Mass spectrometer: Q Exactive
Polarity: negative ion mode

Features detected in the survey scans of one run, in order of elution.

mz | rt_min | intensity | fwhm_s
297.010 | 8.38 | 2.0e5 | 9
192.989 | 8.41 | 3.4e5 | 6
112.988 | 8.41 | 3.4e5 | 7
338.073 | 8.41 | 1.5e5 | 6
287.039 | 8.41 | 1.0e5 | 7
297.047 | 8.43 | 2.5e5 | 9
249.026 | 8.43 | 4.7e5 | 12
248.974 | 8.43 | 4.2e5 | 4
226.939 | 8.43 | 3.6e5 | 4
233.031 | 8.43 | 2.0e5 | 7
224.941 | 8.43 | 2.0e5 | 4
229.997 | 8.43 | 2.0e5 | 6
493.124 | 8.43 | 1.9e5 | 4
329.062 | 8.43 | 1.9e5 | 4
391.066 | 8.43 | 1.6e5 | 4
278.931 | 8.46 | 2.9e5 | 5
279.178 | 8.46 | 2.9e5 | 6
303.034 | 8.46 | 2.6e5 | 8
308.035 | 8.46 | 9.9e4 | 3
248.055 | 8.48 | 6.0e4 | 21
305.016 | 8.48 | 5.9e5 | 12
217.035 | 8.48 | 5.7e5 | 9
441.035 | 8.48 | 4.9e5 | 8
160.025 | 8.48 | 2.9e5 | 7
362.054 | 8.48 | 1.6e5 | 13
305.052 | 8.48 | 1.6e5 | 4
441.050 | 8.48 | 1.5e5 | 6
244.047 | 8.48 | 1.4e5 | 4
320.032 | 8.48 | 1.4e5 | 4
283.265 | 8.48 | 1.1e5 | 4
367.051 | 8.48 | 1.1e5 | 12
357.058 | 8.48 | 1.1e5 | 4
358.016 | 8.50 | 4.7e4 | 15
361.059 | 8.50 | 4.2e4 | 13
336.058 | 8.51 | 3.2e5 | 12
363.038 | 8.51 | 2.2e5 | 12
271.877 | 8.51 | 1.7e5 | 11
327.017 | 8.51 | 1.2e5 | 4
390.050 | 8.51 | 1.2e5 | 4
384.079 | 8.51 | 1.1e5 | 4
229.001 | 8.51 | 9.2e4 | 4
312.011 | 8.52 | 6.1e4 | 10
297.024 | 8.52 | 4.6e4 | 15
196.986 | 8.53 | 6.0e5 | 15
371.047 | 8.53 | 5.2e5 | 10
215.033 | 8.53 | 3.7e5 | 15
269.879 | 8.53 | 3.0e5 | 9
321.028 | 8.53 | 2.9e5 | 10
366.069 | 8.53 | 2.8e5 | 13
334.059 | 8.53 | 2.5e5 | 16
389.057 | 8.53 | 1.9e5 | 7
367.016 | 8.53 | 1.8e5 | 6
344.032 | 8.53 | 1.1e5 | 6
331.030 | 8.53 | 9.8e4 | 9
322.047 | 8.55 | 3.8e5 | 16
222.992 | 8.55 | 1.6e5 | 9
114.020 | 8.55 | 4.6e5 | 25
307.031 | 8.55 | 4.4e5 | 22
319.031 | 8.55 | 4.2e5 | 14
246.057 | 8.55 | 3.3e5 | 14
305.033 | 8.55 | 3.1e5 | 16
245.078 | 8.55 | 3.1e5 | 11
317.068 | 8.55 | 3.0e5 | 21
345.028 | 8.55 | 2.9e5 | 11
299.022 | 8.55 | 2.7e5 | 7
188.021 | 8.55 | 2.7e5 | 13
318.048 | 8.55 | 2.6e5 | 9
229.997 | 8.55 | 2.6e5 | 4
374.055 | 8.55 | 2.2e5 | 9
317.016 | 8.55 | 2.2e5 | 12
358.040 | 8.55 | 1.5e5 | 7
405.029 | 8.55 | 1.5e5 | 4
258.062 | 8.55 | 1.4e5 | 4
320.043 | 8.55 | 1.3e5 | 4
379.034 | 8.55 | 1.3e5 | 9
423.040 | 8.55 | 1.2e5 | 15
329.016 | 8.57 | 2.4e5 | 6
380.065 | 8.57 | 5.8e4 | 4
291.051 | 8.57 | 5.1e4 | 9
228.010 | 8.58 | 4.2e5 | 18
86.001 | 8.58 | 3.7e5 | 13
201.802 | 8.58 | 2.6e5 | 7
333.028 | 8.58 | 1.8e5 | 4
229.000 | 8.58 | 1.6e5 | 4
313.017 | 8.58 | 1.5e5 | 6
297.007 | 8.58 | 1.5e5 | 3
438.053 | 8.58 | 1.1e5 | 11
390.050 | 8.58 | 1.1e5 | 4
304.037 | 8.58 | 1.1e5 | 10
145.030 | 8.60 | 5.6e5 | 6
391.033 | 8.60 | 5.1e5 | 7
304.068 | 8.60 | 4.4e5 | 34
160.842 | 8.60 | 4.1e5 | 18
440.086 | 8.60 | 2.8e5 | 12
202.973 | 8.60 | 2.6e5 | 7
192.989 | 8.60 | 1.9e5 | 16
594.114 | 8.60 | 1.7e5 | 6
127.999 | 8.60 | 1.6e5 | 7
339.047 | 8.60 | 1.5e5 | 10
259.046 | 8.60 | 1.3e5 | 4
390.037 | 8.60 | 1.1e5 | 9
439.058 | 8.60 | 1.0e5 | 4
134.046 | 8.63 | 5.2e5 | 12
244.023 | 8.63 | 3.0e5 | 16
124.988 | 8.63 | 2.7e5 | 19
316.060 | 8.63 | 1.3e5 | 4
347.026 | 8.63 | 1.2e5 | 7
247.047 | 8.63 | 8.2e4 | 12
145.051 | 8.65 | 2.5e5 | 6
278.928 | 8.65 | 2.2e5 | 6
274.057 | 8.65 | 1.7e5 | 16
135.013 | 8.65 | 1.6e5 | 12
73.029 | 8.65 | 1.6e5 | 16
307.056 | 8.65 | 1.4e5 | 5
246.020 | 8.65 | 1.3e5 | 4
293.076 | 8.65 | 1.1e5 | 4
247.029 | 8.65 | 1.1e5 | 9
230.998 | 8.65 | 8.8e4 | 6
244.986 | 8.65 | 8.1e4 | 4
277.145 | 8.65 | 7.8e4 | 4
359.025 | 8.65 | 7.4e4 | 15
356.103 | 8.65 | 6.9e4 | 4
341.037 | 8.65 | 6.7e4 | 4
342.045 | 8.65 | 6.3e4 | 15
179.020 | 8.68 | 5.5e5 | 21
154.062 | 8.68 | 5.3e5 | 13
279.069 | 8.68 | 4.2e5 | 19
116.983 | 8.68 | 4.0e5 | 24
325.042 | 8.68 | 3.7e5 | 16
135.021 | 8.68 | 2.4e5 | 6
74.025 | 8.68 | 1.8e5 | 27
112.999 | 8.68 | 1.4e5 | 6
346.079 | 8.68 | 1.2e5 | 10
279.181 | 8.68 | 1.2e5 | 3
209.990 | 8.68 | 1.1e5 | 9
384.051 | 8.68 | 1.0e5 | 4
310.079 | 8.68 | 9.3e4 | 7
287.039 | 8.68 | 8.3e4 | 12
396.079 | 8.68 | 8.1e4 | 4
227.016 | 8.68 | 7.2e4 | 4
344.980 | 8.68 | 7.2e4 | 4
302.052 | 8.68 | 7.0e4 | 4
230.031 | 8.68 | 6.3e4 | 4
408.048 | 8.68 | 6.1e4 | 3
365.037 | 8.68 | 5.4e4 | 4
300.037 | 8.68 | 4.8e4 | 16
402.118 | 8.70 | 1.4e5 | 14
332.044 | 8.70 | 8.7e4 | 7
101.005 | 8.70 | 3.2e5 | 6
271.067 | 8.70 | 2.9e5 | 12
123.061 | 8.70 | 2.6e5 | 13
343.053 | 8.70 | 2.5e5 | 12
391.002 | 8.70 | 2.5e5 | 10
294.070 | 8.70 | 2.2e5 | 15
344.079 | 8.70 | 1.8e5 | 12
357.031 | 8.70 | 1.4e5 | 4
341.019 | 8.70 | 1.4e5 | 9
134.865 | 8.70 | 1.3e5 | 6
295.013 | 8.70 | 1.3e5 | 9
322.059 | 8.70 | 1.2e5 | 18
441.070 | 8.70 | 1.1e5 | 18
137.025 | 8.70 | 1.1e5 | 27
100.005 | 8.70 | 1.0e5 | 6
291.084 | 8.70 | 9.0e4 | 8
431.051 | 8.70 | 8.3e4 | 10
234.062 | 8.70 | 7.3e4 | 9
259.046 | 8.70 | 6.9e4 | 25
372.050 | 8.70 | 6.9e4 | 4
394.977 | 8.70 | 6.8e4 | 4
276.045 | 8.70 | 5.7e4 | 4
285.025 | 8.70 | 5.7e4 | 16
431.031 | 8.70 | 5.6e4 | 3
263.089 | 8.70 | 5.2e4 | 12
280.983 | 8.70 | 5.2e4 | 4
254.970 | 8.70 | 4.9e4 | 7
294.994 | 8.70 | 4.9e4 | 3
423.079 | 8.70 | 4.9e4 | 3
393.080 | 8.73 | 1.3e5 | 15
309.096 | 8.73 | 7.7e4 | 12
290.089 | 8.73 | 5.6e4 | 15
278.181 | 8.73 | 5.0e4 | 6
241.218 | 8.73 | 4.3e4 | 3
279.028 | 8.74 | 4.9e4 | 18
242.080 | 8.75 | 5.0e5 | 16
141.031 | 8.75 | 3.8e5 | 13
308.099 | 8.75 | 2.9e5 | 13
279.178 | 8.75 | 2.3e5 | 6
197.022 | 8.75 | 2.1e5 | 13
160.025 | 8.75 | 1.6e5 | 25
231.051 | 8.75 | 1.5e5 | 11
135.017 | 8.75 | 1.4e5 | 6
165.029 | 8.75 | 1.3e5 | 13
171.103 | 8.75 | 1.3e5 | 25
466.134 | 8.75 | 1.2e5 | 12
411.090 | 8.75 | 9.5e4 | 10
173.070 | 8.75 | 9.0e4 | 6
420.129 | 8.75 | 7.9e4 | 4
279.079 | 8.75 | 7.8e4 | 7
394.081 | 8.75 | 7.1e4 | 4
430.113 | 8.75 | 6.6e4 | 7
